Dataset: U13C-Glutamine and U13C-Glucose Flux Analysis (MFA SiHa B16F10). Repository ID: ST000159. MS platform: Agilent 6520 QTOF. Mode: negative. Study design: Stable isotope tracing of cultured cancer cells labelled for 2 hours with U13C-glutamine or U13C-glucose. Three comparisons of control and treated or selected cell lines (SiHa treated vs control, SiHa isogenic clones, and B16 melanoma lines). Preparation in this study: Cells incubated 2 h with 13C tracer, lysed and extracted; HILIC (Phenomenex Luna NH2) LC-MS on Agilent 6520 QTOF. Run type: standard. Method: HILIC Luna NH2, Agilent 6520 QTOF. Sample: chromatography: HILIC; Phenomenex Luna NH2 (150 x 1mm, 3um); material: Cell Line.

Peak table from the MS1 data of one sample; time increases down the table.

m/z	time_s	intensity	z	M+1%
723.500	143	9.4e2	1	55
442.134	144	9.6e2	-	-
721.501	145	1.0e3	-	-
452.165	146	1.0e3	-	-
598.355	148	1.1e3	-	-
233.155	149	1.0e3	-	-
258.919	149	9.5e2	-	-
981.013	150	1.6e3	-	-
312.900	150	1.4e3	-	-
339.122	150	9.5e2	-	-
597.353	151	2.4e3	-	-
404.980	151	2.1e3	-	-
396.866	151	1.9e3	-	-
311.901	151	1.7e3	-	-
761.590	151	1.7e3	-	-
779.523	151	1.6e3	1	60
495.442	151	1.6e3	1	34
569.355	151	1.5e3	1	44
372.953	151	1.4e3	-	-
234.921	151	1.4e3	-	-
306.907	151	1.4e3	-	-
136.938	151	1.2e3	-	-
450.930	152	2.1e3	1	40
91.023	152	2.0e3	-	-
233.924	152	1.9e3	-	-
482.427	152	1.5e3	-	-
550.767	152	1.5e3	1	53
474.842	152	1.2e3	-	-
356.999	152	1.1e3	-	-
585.344	152	1.0e3	-	-
316.928	152	1.0e3	-	-
422.991	152	1.0e3	-	-
186.972	152	9.9e2	-	-
509.457	152	9.6e2	1	41
211.072	152	9.3e2	-	-
149.010	153	2.4e3	-	-
345.014	153	2.2e3	1	31
375.294	153	1.2e3	-	-
653.490	153	1.1e3	-	-
709.564	153	1.1e3	-	-
655.399	153	1.0e3	-	-
433.138	153	9.3e2	-	-
367.358	153	9.2e2	-	-
274.880	154	2.2e3	1	28
408.990	154	2.2e3	-	-
253.021	154	2.2e3	-	-
427.000	154	2.0e3	-	-
695.547	154	1.8e3	1	43
285.099	154	1.8e3	-	-
641.572	154	1.7e3	1	56
255.232	154	1.4e3	1	30
331.102	154	1.2e3	-	-
256.961	154	1.1e3	-	-
381.371	154	9.3e2	-	-
999.921	155	2.5e3	-	-
349.023	155	2.3e3	-	-
806.987	155	1.9e3	-	-
543.097	155	1.9e3	1	39
705.992	155	1.9e3	-	-
353.857	155	1.8e3	-	-
391.288	155	1.7e3	-	-
1040.036	155	1.6e3	-	-
982.988	155	1.4e3	1	22
359.117	155	1.2e3	1	37
173.957	155	1.1e3	-	-
479.175	155	1.1e3	-	-
715.599	155	9.7e2	-	-
491.797	155	9.2e2	-	-
283.263	156	1.7e3	-	-
442.134	156	1.2e3	-	-
465.128	156	1.1e3	-	-
547.185	156	1.0e3	-	-
762.595	156	9.7e2	-	-
443.130	157	1.7e3	1	38
286.912	157	9.8e2	-	-
1089.929	158	1.2e3	-	-
235.180	158	1.2e3	-	-
325.033	159	2.3e3	1	33
335.062	160	2.4e3	-	-
367.244	162	1.7e3	-	-
194.906	163	1.0e3	-	-
399.975	165	2.1e3	-	-
443.965	168	1.3e3	-	-
261.055	168	1.2e3	-	-
441.132	169	1.7e3	-	-
142.026	169	1.0e3	-	-
618.479	170	9.2e2	-	-
474.970	171	2.0e3	-	-
208.933	171	9.2e2	-	-
944.941	172	1.4e3	-	-
994.938	172	1.1e3	-	-
1024.929	172	1.0e3	-	-
421.971	174	2.2e3	-	-
168.990	174	9.7e2	-	-
161.842	175	1.7e3	-	-
544.460	175	1.5e3	-	-
325.035	175	1.2e3	-	-
894.942	175	1.0e3	-	-
496.965	176	1.5e3	-	-
930.941	176	1.0e3	-	-
547.960	176	9.4e2	-	-
522.466	178	2.1e3	-	-
265.149	178	1.5e3	-	-
610.397	178	1.2e3	-	-
159.845	179	1.9e3	-	-
1031.944	179	1.5e3	-	-
630.943	179	9.2e2	-	-
569.964	179	9.2e2	-	-
880.945	180	1.3e3	-	-
609.404	181	1.2e3	2	42
525.974	182	1.3e3	-	-
547.968	182	1.2e3	-	-
611.468	182	9.3e2	-	-
168.987	183	1.0e3	-	-
1074.926	184	2.1e3	1	35
1000.929	186	1.4e3	-	-
830.947	187	1.2e3	-	-
477.965	187	1.1e3	-	-
218.986	187	9.2e2	-	-
655.939	189	1.6e3	-	-
455.972	192	2.2e3	-	-
247.041	192	1.7e3	-	-
594.459	193	1.9e3	-	-
480.970	193	1.8e3	-	-
518.965	193	1.1e3	-	-
1070.935	193	9.7e2	-	-
1020.937	195	2.0e3	-	-
1189.925	196	1.0e3	-	-
956.956	197	1.3e3	-	-
892.943	197	1.2e3	1	38
430.974	199	1.7e3	-	-
451.160	199	1.0e3	-	-
509.962	204	1.2e3	-	-
487.969	205	1.1e3	-	-
274.050	206	1.0e3	-	-
395.255	209	1.2e3	-	-
351.222	211	1.1e3	-	-
395.248	212	9.2e2	-	-
381.231	213	1.0e3	-	-
1080.931	215	1.8e3	-	-
307.195	215	1.6e3	1	28
337.207	218	1.1e3	-	-
419.468	218	1.1e3	-	-
397.474	219	1.5e3	-	-
484.966	219	9.9e2	-	-
293.179	220	2.2e3	-	-
335.063	220	1.2e3	-	-
268.983	220	9.4e2	-	-
279.164	222	1.6e3	-	-
339.121	222	1.0e3	-	-
572.462	223	2.0e3	-	-
505.962	223	1.5e3	-	-
327.028	223	1.0e3	-	-
339.200	224	1.2e3	-	-
168.990	224	9.8e2	-	-
512.966	225	1.0e3	-	-
289.059	226	1.5e3	-	-
140.986	226	9.4e2	-	-
397.475	227	2.3e3	-	-
842.947	227	1.5e3	1	25
419.469	228	1.3e3	-	-
462.972	228	1.1e3	-	-
176.045	228	1.1e3	-	-
174.955	230	2.0e3	-	-
349.206	230	1.2e3	-	-
124.991	230	9.5e2	-	-
379.256	232	1.3e3	-	-
970.941	234	1.7e3	-	-
256.237	235	1.6e3	-	-
397.472	237	1.9e3	-	-
313.219	238	1.5e3	-	-
451.162	240	1.1e3	-	-
480.973	246	1.3e3	-	-
261.056	249	1.5e3	-	-
297.153	249	1.1e3	-	-
84.010	250	1.0e3	-	-
430.978	251	1.1e3	-	-
299.203	252	2.1e3	1	28
505.963	252	1.4e3	-	-
290.991	253	1.0e3	-	-
705.990	254	1.1e3	-	-
248.043	254	9.2e2	-	-
335.064	255	1.2e3	-	-
339.123	255	1.1e3	-	-
288.067	256	1.0e3	-	-
325.032	258	2.1e3	1	28
505.971	259	1.1e3	-	-
335.060	261	1.4e3	-	-
480.971	261	1.3e3	-	-
594.455	272	1.5e3	-	-
378.276	272	1.2e3	-	-
327.029	274	9.8e2	-	-
1080.934	276	1.1e3	-	-
705.992	279	1.4e3	-	-
161.842	279	1.1e3	-	-
505.969	279	9.7e2	-	-
451.164	279	9.7e2	1	36
261.057	280	1.8e3	-	-
335.065	281	1.2e3	-	-
345.089	282	1.7e3	-	-
405.978	282	9.6e2	-	-
957.967	283	2.0e3	-	-
441.133	283	1.7e3	-	-
248.042	284	1.1e3	-	-
339.122	286	1.1e3	-	-
437.970	286	9.5e2	-	-
251.095	288	1.6e3	-	-
792.950	288	1.1e3	-	-
325.031	289	2.2e3	-	-
367.244	289	9.2e2	-	-
208.934	290	1.5e3	-	-
292.893	290	9.4e2	-	-
274.053	291	1.8e3	-	-
288.067	293	1.3e3	-	-
154.947	297	1.1e3	-	-
286.911	298	1.2e3	-	-
1040.036	298	1.0e3	-	-
176.045	299	1.5e3	-	-
289.059	301	1.4e3	-	-
335.063	304	1.3e3	-	-
274.058	306	1.4e3	-	-
982.979	306	1.3e3	-	-
705.985	306	1.2e3	-	-
920.942	307	1.2e3	-	-
378.275	308	1.1e3	-	-
352.051	310	1.4e3	-	-
451.163	311	1.0e3	-	-
215.880	314	2.1e3	-	-
301.071	318	1.3e3	-	-
259.834	320	9.4e2	-	-
415.149	321	1.4e3	-	-
352.056	324	9.5e2	-	-
148.918	328	1.2e3	-	-
1188.916	332	1.3e3	-	-
301.070	334	1.2e3	-	-
352.056	340	1.0e3	-	-
242.906	341	2.1e3	-	-
1001.914	342	1.8e3	-	-
415.152	357	1.5e3	-	-
148.916	357	1.3e3	-	-
415.147	358	1.3e3	-	-
243.900	359	1.1e3	-	-
983.991	360	1.5e3	-	-
724.946	361	1.3e3	-	-
850.940	362	1.6e3	1	27
846.995	362	1.1e3	-	-
301.072	364	1.3e3	-	-
148.915	371	1.3e3	-	-
335.062	371	1.1e3	-	-
371.973	376	2.1e3	-	-
393.970	376	1.2e3	-	-
215.880	378	1.7e3	-	-
315.086	379	1.0e3	-	-
724.942	380	1.5e3	-	-
289.061	384	1.4e3	-	-
283.262	385	9.6e2	-	-
870.944	386	1.4e3	-	-
451.166	386	1.0e3	-	-
724.950	386	9.2e2	-	-
957.972	390	1.9e3	1	25
999.921	390	1.7e3	1	28
870.948	390	1.6e3	-	-
335.066	390	1.2e3	-	-
352.051	391	1.5e3	-	-
248.974	392	1.7e3	-	-
451.167	396	1.2e3	-	-
982.991	399	1.3e3	-	-
301.070	399	1.0e3	-	-
274.058	404	1.4e3	-	-
866.008	406	1.7e3	-	-
339.120	409	1.1e3	-	-
289.058	410	1.3e3	-	-
301.072	412	9.6e2	-	-
378.275	413	1.2e3	-	-
211.065	414	1.1e3	-	-
335.063	416	1.7e3	-	-
289.063	422	1.5e3	-	-
378.279	425	1.2e3	-	-
957.966	426	1.9e3	-	-
274.058	426	1.3e3	-	-
451.161	426	1.0e3	-	-
291.101	426	9.5e2	-	-
325.033	427	9.7e2	-	-
249.035	432	1.4e3	-	-
345.090	433	1.1e3	-	-
232.925	434	1.9e3	-	-
265.149	435	1.0e3	-	-
806.991	436	1.1e3	-	-
325.030	439	1.4e3	-	-
339.124	440	1.4e3	-	-
982.990	442	1.1e3	-	-
1001.919	444	1.8e3	-	-
261.058	444	9.6e2	-	-
208.934	445	1.2e3	-	-
242.176	446	1.8e3	-	-
211.065	448	1.0e3	-	-
176.046	449	1.6e3	-	-
274.055	450	1.8e3	-	-
999.926	451	1.8e3	-	-
345.090	451	1.2e3	-	-
378.275	452	1.5e3	-	-
1001.928	452	1.3e3	-	-
441.134	453	1.1e3	-	-
261.057	458	9.8e2	-	-
996.012	459	2.5e3	-	-
999.922	459	1.8e3	-	-
866.008	459	1.7e3	1	19
956.975	459	1.5e3	-	-
208.933	459	1.4e3	-	-
1040.039	459	1.2e3	-	-
325.029	460	1.7e3	-	-
345.089	463	1.4e3	-	-
272.090	467	9.7e2	-	-
249.038	468	2.1e3	-	-
1040.027	468	9.5e2	-	-
451.166	472	9.3e2	-	-
211.062	475	9.4e2	-	-
339.124	480	1.4e3	-	-
982.998	482	9.7e2	-	-
866.006	483	1.8e3	-	-
471.296	486	1.1e3	-	-
274.056	487	2.0e3	-	-
211.067	487	9.8e2	-	-
288.067	489	1.1e3	-	-
176.043	492	1.2e3	-	-
818.921	493	1.9e3	-	-
248.972	495	2.3e3	-	-
292.892	495	1.5e3	-	-
423.207	496	1.6e3	1	34
288.910	496	1.2e3	-	-
289.059	497	1.7e3	-	-
210.931	498	9.4e2	-	-
249.039	500	2.0e3	-	-
364.889	504	9.6e2	-	-
249.036	505	1.5e3	-	-
956.976	509	1.3e3	-	-
310.902	513	1.0e3	-	-
806.988	515	1.8e3	-	-
455.953	517	1.9e3	-	-
176.046	517	1.3e3	-	-
347.477	518	1.7e3	-	-
451.165	519	1.0e3	-	-
806.998	520	1.2e3	-	-
820.948	521	1.1e3	-	-
692.960	522	1.4e3	-	-
154.947	523	1.5e3	-	-
369.472	523	1.5e3	-	-
335.065	523	1.3e3	-	-
249.040	523	1.3e3	-	-
218.986	523	1.0e3	-	-
234.922	524	1.3e3	-	-
694.958	525	1.2e3	-	-
168.990	525	1.1e3	-	-
268.984	525	1.0e3	-	-
806.987	527	1.1e3	-	-
1001.920	530	1.9e3	-	-
692.953	534	1.2e3	-	-
982.990	534	1.1e3	-	-
372.107	534	9.1e2	-	-
288.910	537	1.7e3	-	-
202.051	539	1.1e3	-	-
335.062	542	1.2e3	-	-
1040.038	543	1.1e3	1	38
249.038	546	1.9e3	-	-
275.104	548	9.2e2	-	-
292.892	551	1.7e3	-	-
202.050	551	1.1e3	-	-
451.159	551	1.1e3	-	-
334.142	552	9.2e2	-	-
310.902	554	1.2e3	-	-
327.022	554	1.0e3	-	-
335.065	558	1.5e3	-	-
345.087	558	1.1e3	-	-
234.922	558	9.5e2	-	-
378.276	559	9.8e2	-	-
999.916	565	1.8e3	-	-
451.166	565	1.1e3	-	-
233.925	567	1.1e3	-	-
261.057	567	1.0e3	-	-
292.891	568	2.3e3	-	-
441.135	570	9.1e2	-	-
957.971	571	2.0e3	-	-
999.927	571	1.8e3	-	-
289.058	572	1.4e3	-	-
234.923	572	1.2e3	-	-
283.264	572	9.8e2	-	-
983.002	572	9.1e2	-	-
339.122	573	1.6e3	-	-
352.042	574	1.0e3	-	-
291.100	574	1.0e3	-	-
327.023	581	1.6e3	-	-
996.006	582	2.3e3	-	-
234.920	582	9.3e2	-	-
211.065	583	1.2e3	-	-
253.022	583	9.5e2	-	-
352.039	586	9.4e2	-	-
366.888	588	9.9e2	-	-
806.991	589	1.2e3	-	-
289.062	592	1.2e3	-	-
866.009	595	1.6e3	1	31
